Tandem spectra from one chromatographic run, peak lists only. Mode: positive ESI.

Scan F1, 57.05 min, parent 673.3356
#ProductMz, height
279.314, 6
295.316, 19
296.277, 30
297.344, 43
298.345, 8
342.013, 18
343.032, 11
654.862, 23
655.732, 57
656.370, 100

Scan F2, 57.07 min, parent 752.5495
#ProductMz, height
363.344, 31
364.310, 39
365.297, 43
366.276, 20
388.313, 18
389.384, 18
390.306, 100
392.329, 21
611.583, 83
734.638, 37

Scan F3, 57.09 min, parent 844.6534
#ProductMz, height
95.086, 3
109.101, 3
125.000, 2
184.073, 100
281.248, 66
309.279, 70
659.595, 19
703.569, 3

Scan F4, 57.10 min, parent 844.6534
#ProductMz, height
184.097, 4
281.205, 14
309.306, 15
657.612, 2
659.596, 100
703.635, 12
785.508, 3
786.622, 15

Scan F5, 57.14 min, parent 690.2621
#ProductMz, height
184.065, 13
433.281, 9
443.257, 13
549.489, 30
567.389, 12
568.530, 11
633.444, 91
634.469, 100
671.684, 25
672.665, 46

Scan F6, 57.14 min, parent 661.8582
#ProductMz, height
437.187, 5
493.250, 46
549.313, 100
605.375, 78

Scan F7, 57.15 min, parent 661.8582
#ProductMz, height
549.354, 13
550.378, 5
605.415, 100
606.402, 37
643.695, 3

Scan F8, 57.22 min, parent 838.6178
#ProductMz, height
184.039, 74
185.065, 14
186.158, 6
653.630, 100

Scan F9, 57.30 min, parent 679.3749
#ProductMz, height
305.319, 13
322.037, 82
323.320, 54
567.504, 3
623.464, 12
661.065, 7
662.320, 100

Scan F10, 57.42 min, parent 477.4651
#ProductMz, height
95.085, 40
97.101, 36
109.101, 60
111.117, 39
123.117, 69
137.133, 75
151.148, 42
183.138, 68
459.457, 63
477.462, 100

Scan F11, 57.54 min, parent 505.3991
#ProductMz, height
179.165, 5
193.197, 6
295.287, 5
337.300, 6
379.446, 6
445.719, 5
447.445, 6
449.348, 8
486.468, 4
487.456, 100

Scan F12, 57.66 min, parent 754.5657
#ProductMz, height
266.285, 4
267.288, 4
363.290, 5
364.264, 14
365.266, 18
366.267, 8
389.306, 50
390.309, 100
391.312, 75
613.561, 5

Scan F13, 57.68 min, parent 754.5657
#ProductMz, height
364.355, 79
365.297, 100
366.259, 49
389.329, 21
390.323, 54
391.317, 43
392.255, 6
613.588, 28
735.680, 3
736.631, 35

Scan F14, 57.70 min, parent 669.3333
#ProductMz, height
277.323, 7
295.314, 74
339.998, 24
613.578, 5
650.072, 2
650.857, 9
652.231, 100

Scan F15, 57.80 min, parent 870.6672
#ProductMz, height
95.085, 5
109.101, 3
123.117, 2
125.000, 2
184.073, 52
307.263, 65
309.279, 100
685.612, 3

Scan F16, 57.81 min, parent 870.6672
#ProductMz, height
184.130, 5
307.315, 63
309.309, 100
684.683, 7
685.741, 92
729.725, 15
811.724, 11
812.758, 37
852.920, 5
853.846, 4

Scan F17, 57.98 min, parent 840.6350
#ProductMz, height
184.029, 55
185.022, 13
186.003, 4
655.634, 100

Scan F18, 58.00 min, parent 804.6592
#ProductMz, height
93.070, 4
95.085, 4
119.085, 4
125.000, 9
133.101, 4
184.073, 100
185.077, 29
186.078, 28
187.082, 5
386.274, 4

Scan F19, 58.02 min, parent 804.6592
#ProductMz, height
386.379, 9
418.312, 28
419.314, 36
420.301, 20
444.428, 11
619.610, 100
663.626, 35
745.547, 12
746.751, 35
786.631, 17

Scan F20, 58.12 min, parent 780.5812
#ProductMz, height
389.453, 19
390.366, 87
391.320, 100
392.284, 42
393.246, 3
394.291, 3
639.655, 26
737.647, 3
761.827, 5
762.676, 24

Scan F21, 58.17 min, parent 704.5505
#ProductMz, height
184.074, 47
227.201, 55
311.295, 61
313.274, 41
314.277, 58
315.280, 33
339.289, 59
340.293, 100
341.296, 69
365.265, 13

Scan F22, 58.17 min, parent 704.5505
#ProductMz, height
340.271, 26
341.284, 18
364.258, 69
365.283, 100
366.272, 55
390.277, 41
391.279, 66
392.271, 45
563.523, 91
686.590, 52

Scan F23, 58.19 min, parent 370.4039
#ProductMz, height
339.398, 9
352.415, 100
353.375, 10

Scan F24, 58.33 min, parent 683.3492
#ProductMz, height
291.338, 16
309.279, 98
309.900, 4
340.005, 29
536.578, 3
552.759, 3
626.677, 4
627.589, 18
664.897, 8
666.271, 100

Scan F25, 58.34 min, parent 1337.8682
#ProductMz, height
630.869, 16
770.592, 21
772.726, 100
800.641, 17
954.947, 16
972.101, 17
972.880, 20
1116.913, 31
1135.071, 17
1320.056, 23

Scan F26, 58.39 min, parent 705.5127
#ProductMz, height
184.106, 36
365.344, 12
366.306, 14
563.537, 18
564.667, 31
565.626, 100
647.491, 20
648.657, 13
688.725, 14
689.703, 13

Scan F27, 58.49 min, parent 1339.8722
#ProductMz, height
552.656, 14
630.524, 18
772.804, 62
773.799, 16
774.754, 27
788.738, 100
973.771, 9
1118.979, 11
1321.918, 55
1323.363, 10

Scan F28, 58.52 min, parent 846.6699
#ProductMz, height
184.026, 28
659.738, 2
660.872, 5
661.698, 41
704.703, 2
705.646, 100
787.669, 13
788.729, 24
828.893, 3
829.878, 2

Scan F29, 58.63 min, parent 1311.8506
#ProductMz, height
524.695, 8
744.596, 5
746.635, 77
772.747, 6
788.771, 100
928.850, 11
971.777, 5
1090.956, 5
1293.914, 12
1311.841, 6

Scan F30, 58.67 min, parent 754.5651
#ProductMz, height
361.292, 16
362.302, 26
363.313, 16
390.297, 3
392.345, 70
393.316, 100
394.284, 53
613.575, 20
735.673, 4
736.624, 31

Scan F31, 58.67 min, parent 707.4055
#ProductMz, height
184.182, 4
322.012, 35
323.048, 14
333.366, 13
334.355, 29
351.340, 46
352.330, 100
437.340, 3
690.253, 17
691.354, 84

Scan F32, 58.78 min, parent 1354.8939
#ProductMz, height
566.690, 3
567.762, 5
568.659, 8
569.803, 3
773.828, 2
788.729, 100
789.725, 76
790.739, 23
791.744, 7

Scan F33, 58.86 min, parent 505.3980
#ProductMz, height
123.092, 8
137.147, 5
151.093, 8
193.184, 5
295.308, 6
337.388, 6
421.445, 7
447.409, 12
469.535, 11
487.516, 100

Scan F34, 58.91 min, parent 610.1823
#ProductMz, height
149.045, 18
221.085, 33
239.095, 11
266.999, 12
281.051, 21
285.010, 29
299.062, 17
355.070, 100
400.985, 16
415.037, 10

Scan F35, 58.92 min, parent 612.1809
#ProductMz, height
149.045, 14
221.084, 28
223.081, 12
281.051, 13
299.062, 12
355.070, 63
356.071, 40
357.068, 100
402.983, 13
417.036, 14

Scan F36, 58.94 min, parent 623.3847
#ProductMz, height
455.199, 12
511.261, 100
566.347, 2
567.323, 62
623.385, 12

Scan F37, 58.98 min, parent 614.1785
#ProductMz, height
149.045, 18
221.084, 22
223.081, 25
283.048, 18
287.007, 21
355.070, 23
356.071, 29
357.068, 100
358.068, 45
359.066, 58

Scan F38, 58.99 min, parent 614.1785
#ProductMz, height
355.071, 21
356.116, 27
357.089, 100
358.102, 50
359.068, 72
557.394, 6
581.217, 11
595.550, 6
596.641, 6
597.370, 9

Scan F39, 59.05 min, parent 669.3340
#ProductMz, height
283.263, 100
284.267, 16
311.294, 94
312.298, 19
557.374, 4
613.438, 4

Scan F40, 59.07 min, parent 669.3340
#ProductMz, height
283.271, 91
284.264, 14
295.274, 19
311.330, 100
312.318, 24
339.982, 6
613.532, 25
650.689, 7
651.682, 13
652.430, 22

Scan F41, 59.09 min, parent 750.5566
#ProductMz, height
184.182, 17
364.336, 25
390.400, 47
565.542, 16
607.621, 29
608.794, 40
609.637, 85
663.533, 100
664.462, 16
707.663, 39

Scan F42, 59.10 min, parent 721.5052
#ProductMz, height
184.202, 19
184.923, 5
579.721, 16
580.851, 27
581.637, 100
607.478, 13
663.558, 93
664.500, 5
704.821, 9
705.664, 12

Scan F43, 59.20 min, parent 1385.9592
#ProductMz, height
817.809, 4
1013.052, 8
1020.937, 100
1022.012, 87
1090.145, 5
1182.273, 24
1182.981, 40
1183.991, 84
1184.988, 7
1325.889, 4

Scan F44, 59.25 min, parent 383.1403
#ProductMz, height
327.079, 100
328.082, 11
383.141, 64

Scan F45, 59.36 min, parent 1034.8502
#ProductMz, height
371.440, 100
372.411, 30

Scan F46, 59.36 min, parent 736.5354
#ProductMz, height
184.073, 100
185.077, 22
186.078, 9
266.285, 11
283.265, 4
284.265, 4
294.314, 6
551.330, 9
607.391, 11
663.458, 7

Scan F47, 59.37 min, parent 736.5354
#ProductMz, height
184.088, 42
185.143, 7
283.263, 5
284.261, 4
551.590, 8
595.590, 5
607.497, 5
663.498, 100
701.771, 5
718.895, 10

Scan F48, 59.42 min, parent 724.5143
#ProductMz, height
311.348, 77
361.313, 24
364.286, 100
605.748, 9
663.476, 21
664.544, 19
665.511, 58
681.658, 8
706.669, 27
707.644, 9

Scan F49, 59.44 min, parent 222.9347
#ProductMz, height
125.100, 13
139.172, 16
165.135, 23
177.145, 28
179.228, 17
182.089, 20
195.221, 31
205.198, 100
212.142, 16
214.155, 23

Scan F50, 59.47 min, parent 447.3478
#ProductMz, height
85.104, 27
99.084, 22
141.089, 87
148.978, 7
287.718, 3
289.084, 100
307.179, 35
429.421, 2
431.208, 2

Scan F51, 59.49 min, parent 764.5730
#ProductMz, height
184.126, 100
185.062, 18
186.156, 10
404.406, 12
579.663, 78
584.621, 12
639.537, 5
663.633, 17
665.465, 8
746.680, 11

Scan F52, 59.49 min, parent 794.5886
#ProductMz, height
120.966, 7
125.000, 3
132.138, 36
164.009, 12
184.073, 100
264.269, 3
631.567, 9
653.549, 21

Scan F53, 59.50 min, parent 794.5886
#ProductMz, height
184.046, 16
390.377, 5
405.277, 6
406.360, 5
609.694, 4
613.615, 7
653.624, 100
735.698, 4
751.633, 35
776.768, 4

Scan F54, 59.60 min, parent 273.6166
#ProductMz, height
151.081, 17
159.189, 7
161.156, 27
167.192, 38
189.112, 20
255.166, 14
256.218, 96
257.077, 100

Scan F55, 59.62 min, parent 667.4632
#ProductMz, height
553.387, 3
554.379, 8
555.349, 15
609.506, 5
610.512, 42
611.438, 100

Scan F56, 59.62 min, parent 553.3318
#ProductMz, height
385.148, 2
440.207, 14
441.210, 23
496.270, 32
497.272, 100
553.336, 22

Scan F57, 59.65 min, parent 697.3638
#ProductMz, height
305.350, 21
323.385, 100
340.089, 28
678.750, 4
680.297, 75

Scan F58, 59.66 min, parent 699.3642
#ProductMz, height
306.338, 4
307.354, 9
323.275, 49
324.351, 25
340.071, 8
341.083, 5
341.965, 16
510.583, 3
681.075, 11
682.303, 100

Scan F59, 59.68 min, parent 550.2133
#ProductMz, height
149.045, 39
207.032, 12
221.085, 100
225.043, 50
239.095, 35
264.268, 30
265.272, 32
281.051, 25
295.103, 17
299.062, 21

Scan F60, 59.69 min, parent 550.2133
#ProductMz, height
221.100, 40
239.116, 4
264.324, 5
265.307, 7
295.116, 21
313.315, 5
369.172, 38
443.057, 24
531.666, 15
533.128, 100

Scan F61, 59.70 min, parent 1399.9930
#ProductMz, height
693.341, 16
762.812, 54
788.766, 22
814.907, 100
815.706, 97
816.522, 51
817.137, 17
1031.530, 21
1098.375, 17
1399.979, 36

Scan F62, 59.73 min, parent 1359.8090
#ProductMz, height
90.908, 22
330.695, 22
823.359, 21
993.076, 23
994.715, 94
995.722, 100
1111.882, 21
1156.756, 37
1157.771, 47
1331.859, 24

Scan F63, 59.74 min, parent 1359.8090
#ProductMz, height
730.369, 16
994.842, 100
995.810, 63
996.875, 75
1156.878, 65
1157.959, 82
1158.943, 39
1331.232, 5
1343.916, 5

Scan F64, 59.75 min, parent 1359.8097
#ProductMz, height
225.786, 11
421.275, 11
724.400, 10
748.079, 10
994.717, 100
995.718, 13
1011.610, 11
1050.636, 11
1055.305, 10
1156.775, 36

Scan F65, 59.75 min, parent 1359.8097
#ProductMz, height
730.369, 4
994.811, 100
995.823, 50
1156.883, 58
1157.911, 39
1342.422, 4

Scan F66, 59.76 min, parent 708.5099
#ProductMz, height
439.204, 7
495.266, 76
551.329, 100
607.392, 53
663.454, 11

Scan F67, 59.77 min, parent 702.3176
#ProductMz, height
324.318, 5
339.328, 27
364.296, 100
390.274, 63
392.333, 19
643.876, 6
646.693, 8
683.840, 16
684.699, 57
685.526, 21

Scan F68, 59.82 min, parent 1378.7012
#ProductMz, height
1012.027, 27
1012.894, 80
1014.887, 34
1122.057, 32
1174.961, 55
1176.115, 33
1176.925, 100
1216.578, 44
1359.963, 36
1370.750, 31

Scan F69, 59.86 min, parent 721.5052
#ProductMz, height
184.025, 100
185.189, 17
482.298, 5
580.633, 29
632.003, 5
634.590, 4
662.998, 6
663.625, 8
665.539, 15
704.692, 32

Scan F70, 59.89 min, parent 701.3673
#ProductMz, height
307.304, 22
323.388, 27
324.331, 40
325.390, 70
341.955, 27
641.711, 30
643.661, 19
682.479, 22
683.605, 44
684.424, 100

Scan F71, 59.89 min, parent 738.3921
#ProductMz, height
184.073, 12
208.935, 7
266.284, 100
267.288, 84
268.291, 9
294.315, 21
295.318, 17
311.294, 20
370.672, 7
483.505, 9

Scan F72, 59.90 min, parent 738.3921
#ProductMz, height
266.216, 81
295.341, 28
311.371, 66
378.295, 100
482.452, 37
663.672, 39
695.669, 90
703.625, 29
719.665, 25
720.753, 69

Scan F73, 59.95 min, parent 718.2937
#ProductMz, height
184.086, 77
340.310, 6
378.356, 11
379.303, 9
380.271, 5
577.596, 100
662.576, 6
699.708, 24
700.700, 32
701.605, 6

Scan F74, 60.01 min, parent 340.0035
#ProductMz, height
91.008, 1
104.016, 2
121.019, 2
130.992, 14
196.983, 5
216.990, 1
218.985, 2
263.012, 1
276.043, 22
340.005, 100

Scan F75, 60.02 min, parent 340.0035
#ProductMz, height
104.067, 11
124.166, 9
131.057, 12
149.090, 6
196.949, 6
219.009, 15
247.293, 10
263.147, 17
276.043, 100
322.343, 17

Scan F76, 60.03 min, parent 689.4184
#ProductMz, height
95.085, 4
97.101, 4
109.101, 5
123.116, 5
184.074, 5
251.124, 4
521.317, 33
576.365, 6
577.380, 80
633.442, 100

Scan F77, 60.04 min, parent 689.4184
#ProductMz, height
559.530, 2
577.455, 11
629.698, 4
631.714, 4
632.869, 10
633.590, 100
653.844, 3
670.748, 4
671.753, 18
672.642, 3

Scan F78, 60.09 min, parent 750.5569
#ProductMz, height
184.132, 61
361.362, 42
364.440, 48
387.322, 28
390.421, 100
565.671, 26
609.749, 16
663.678, 54
690.822, 22
732.739, 43

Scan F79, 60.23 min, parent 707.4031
#ProductMz, height
184.080, 16
322.050, 100
351.360, 92
651.578, 7
689.037, 14
690.334, 98

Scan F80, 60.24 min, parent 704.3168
#ProductMz, height
184.153, 49
364.350, 8
365.247, 12
392.311, 100
563.674, 26
643.722, 11
657.953, 9
685.801, 47
686.768, 74
687.803, 13

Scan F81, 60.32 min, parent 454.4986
#ProductMz, height
142.114, 6
198.163, 16
268.321, 5
296.324, 24
300.249, 12
324.337, 7
352.410, 16
353.386, 6
436.501, 100
437.478, 45

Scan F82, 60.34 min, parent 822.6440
#ProductMz, height
184.056, 31
681.641, 100
763.681, 11

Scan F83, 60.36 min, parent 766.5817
#ProductMz, height
184.066, 3
361.301, 24
378.320, 6
389.357, 2
392.340, 4
406.314, 100
406.986, 3
625.709, 6
748.645, 16
749.627, 2

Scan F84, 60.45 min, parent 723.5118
#ProductMz, height
340.022, 14
349.308, 8
371.096, 14
372.191, 11
373.071, 17
599.584, 7
664.546, 27
667.571, 13
705.144, 8
706.361, 100

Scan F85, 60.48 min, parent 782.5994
#ProductMz, height
389.345, 10
390.352, 28
391.339, 28
392.330, 46
393.316, 44
394.295, 21
641.636, 100
723.585, 6
763.676, 4
764.665, 17

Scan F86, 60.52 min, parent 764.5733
#ProductMz, height
102.128, 100
184.073, 75
185.077, 16
186.078, 4
294.315, 10
295.318, 8
579.537, 2

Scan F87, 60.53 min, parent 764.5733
#ProductMz, height
184.183, 47
185.091, 10
295.323, 8
578.726, 4
579.622, 100
623.600, 7
663.704, 4
721.658, 11
746.953, 6
747.871, 5

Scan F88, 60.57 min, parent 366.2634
#ProductMz, height
123.103, 16
154.855, 16
197.060, 50
227.978, 19
237.908, 16
273.068, 45
320.295, 21
321.298, 32
326.823, 16
366.264, 100

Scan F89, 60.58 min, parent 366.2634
#ProductMz, height
168.193, 14
290.288, 17
293.336, 17
310.276, 44
311.132, 34
322.312, 24
331.302, 25
339.272, 16
348.370, 100
349.336, 58

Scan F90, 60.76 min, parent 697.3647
#ProductMz, height
323.351, 100
324.003, 3
340.004, 26
678.409, 5
679.768, 17
680.413, 63

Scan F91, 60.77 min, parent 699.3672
#ProductMz, height
342.015, 16
419.336, 11
426.454, 21
454.502, 13
568.653, 13
601.879, 10
641.755, 12
681.066, 31
681.763, 83
682.444, 100

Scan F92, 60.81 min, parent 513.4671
#ProductMz, height
145.105, 5
173.151, 24
187.188, 4
201.158, 100
202.081, 6
219.193, 10
243.238, 12
457.344, 6
495.487, 13
496.524, 11

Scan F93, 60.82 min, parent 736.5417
#ProductMz, height
184.073, 72
185.077, 15
186.078, 6
266.284, 4
294.315, 100
607.391, 2

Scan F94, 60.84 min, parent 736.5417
#ProductMz, height
184.059, 24
185.113, 13
294.364, 83
465.401, 14
551.487, 22
663.545, 100
676.653, 8
701.661, 23
718.717, 22
719.607, 29

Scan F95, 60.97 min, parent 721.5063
#ProductMz, height
183.996, 100
342.131, 15
465.416, 13
574.442, 13
580.696, 12
659.850, 14
663.632, 42
665.549, 16
686.709, 13
704.755, 51

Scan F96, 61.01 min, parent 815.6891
#ProductMz, height
184.033, 100
185.011, 26
186.011, 9
630.648, 5
797.723, 29

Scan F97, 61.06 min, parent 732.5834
#ProductMz, height
184.073, 100
314.277, 9
339.289, 43
340.293, 66
341.296, 41
367.321, 25
368.324, 50
369.327, 34
393.296, 10
591.571, 17

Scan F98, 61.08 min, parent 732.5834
#ProductMz, height
340.316, 19
364.273, 39
365.272, 57
366.282, 28
368.311, 19
392.293, 54
393.310, 83
394.319, 54
591.598, 100
714.620, 48

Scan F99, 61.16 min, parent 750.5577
#ProductMz, height
184.071, 100
185.087, 22
186.146, 6
361.316, 4
364.297, 7
387.339, 4
390.316, 16
626.700, 30
663.529, 4
732.684, 7

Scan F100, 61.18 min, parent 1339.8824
#ProductMz, height
632.634, 52
644.560, 17
788.969, 28
957.006, 27
971.764, 21
974.875, 26
1015.816, 18
1119.052, 63
1177.912, 26
1322.174, 100

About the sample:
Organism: Homo sapiens
Mass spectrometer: LTQ Orbitrap Velos
Time: 48 h
Treatment: mock infection
Material: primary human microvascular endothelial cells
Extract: MPLEx chloroform phase (lipids)
Method: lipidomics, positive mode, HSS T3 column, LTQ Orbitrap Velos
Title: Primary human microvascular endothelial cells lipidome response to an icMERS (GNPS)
